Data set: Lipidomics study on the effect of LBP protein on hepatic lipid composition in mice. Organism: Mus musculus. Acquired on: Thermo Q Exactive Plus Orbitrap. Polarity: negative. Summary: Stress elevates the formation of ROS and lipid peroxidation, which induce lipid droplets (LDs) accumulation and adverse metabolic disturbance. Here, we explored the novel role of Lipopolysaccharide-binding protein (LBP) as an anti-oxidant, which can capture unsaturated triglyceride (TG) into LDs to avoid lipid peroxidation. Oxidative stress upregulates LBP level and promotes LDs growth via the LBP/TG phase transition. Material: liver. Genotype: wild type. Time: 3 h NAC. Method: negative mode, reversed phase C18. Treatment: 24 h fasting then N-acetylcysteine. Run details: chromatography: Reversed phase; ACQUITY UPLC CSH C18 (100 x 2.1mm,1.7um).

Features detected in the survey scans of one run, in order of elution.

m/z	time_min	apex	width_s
565.3849	2.63	7.4e4	7
654.3603	2.65	8.3e5	7
609.3586	2.65	5.4e5	8
489.3093	2.65	2.9e5	15
375.1481	2.65	2.2e5	8
400.2856	2.65	2.1e5	17
365.2307	2.65	1.9e5	8
772.3252	2.65	1.6e5	7
406.2574	2.65	1.3e5	11
834.2962	2.65	1.1e5	12
419.2569	2.65	1.0e5	15
459.2958	2.65	8.9e4	12
420.1976	2.65	7.7e4	6
840.3123	2.65	6.9e4	8
396.1157	2.65	6.5e4	6
497.3961	2.67	6.2e5	10
277.2171	2.67	5.6e5	11
406.1452	2.67	4.5e5	10
638.3632	2.67	3.3e5	8
403.2815	2.67	2.4e5	10
393.1375	2.67	1.9e5	8
766.3078	2.67	1.7e5	14
472.3640	2.67	1.6e5	8
563.3531	2.67	1.3e5	14
518.2893	2.67	1.1e5	11
345.2044	2.67	8.0e4	6
568.3197	2.70	6.3e5	14
394.2574	2.70	3.9e5	11
568.4293	2.70	3.4e5	11
339.2327	2.70	3.2e5	10
464.1502	2.70	2.0e5	7
485.3270	2.70	1.9e5	12
568.2791	2.70	1.6e5	10
446.2891	2.70	1.1e5	7
340.2857	2.70	9.2e4	10
720.3100	2.70	8.0e4	8
339.2152	2.70	7.6e4	7
698.3196	2.72	3.8e5	14
704.3751	2.72	3.8e5	5
385.1475	2.72	2.6e5	9
430.1453	2.72	2.3e5	6
1227.6995	2.72	2.0e5	12
386.1546	2.72	1.8e5	7
626.3211	2.72	9.9e4	10
338.1967	2.72	8.0e4	11
509.2895	2.72	8.0e4	7
293.1758	2.74	1.2e6	52
402.3014	2.74	4.4e5	18
558.3333	2.74	3.3e5	11
682.3405	2.74	1.9e5	11
236.1051	2.74	1.7e5	52
568.1240	2.74	1.7e5	12
399.2543	2.74	1.3e5	11
1683.0745	2.74	1.0e5	6
1221.6822	2.74	8.4e4	7
475.1633	2.77	5.8e5	7
1159.7142	2.77	5.2e5	11
451.2834	2.77	5.1e5	18
757.3980	2.77	4.7e5	8
497.3307	2.77	3.7e5	14
477.1585	2.77	2.4e5	7
1615.0857	2.77	2.2e5	8
277.1225	2.77	1.6e5	11
449.3123	2.77	1.2e5	8
585.3585	2.79	8.5e5	9
704.3370	2.79	5.5e5	15
323.2592	2.79	4.0e5	9
283.2430	2.79	3.7e5	9
373.2383	2.79	3.4e5	8
677.4554	2.79	3.2e5	7
850.5979	2.79	3.1e5	8
612.3547	2.79	3.0e5	14
539.3532	2.79	2.8e5	8
476.3171	2.79	2.8e5	8
494.2883	2.79	2.7e5	8
652.3241	2.79	2.4e5	12
699.3242	2.79	1.5e5	16
508.3063	2.79	1.2e5	12
364.2859	2.79	8.8e4	10
366.3013	2.81	7.9e5	9
243.0620	2.81	7.6e5	50
456.1612	2.81	4.8e5	15
419.3012	2.81	4.4e5	11
594.3787	2.81	3.8e5	12
465.2986	2.81	2.1e5	5
420.2733	2.81	1.9e5	9
752.3963	2.81	1.5e5	14
230.0203	2.81	6.6e4	22
425.1641	2.83	6.6e5	14
457.1905	2.83	1.7e5	8
512.1709	2.83	1.5e5	5
213.1129	2.83	1.3e5	23
363.2099	2.83	1.3e5	9
446.1321	2.86	3.6e5	11
502.1139	2.86	1.8e5	11
289.0677	2.86	1.7e5	53
503.1129	2.86	1.5e5	12
215.1284	2.86	1.3e5	63
518.1606	2.86	8.4e4	12
480.3622	2.88	3.5e5	11
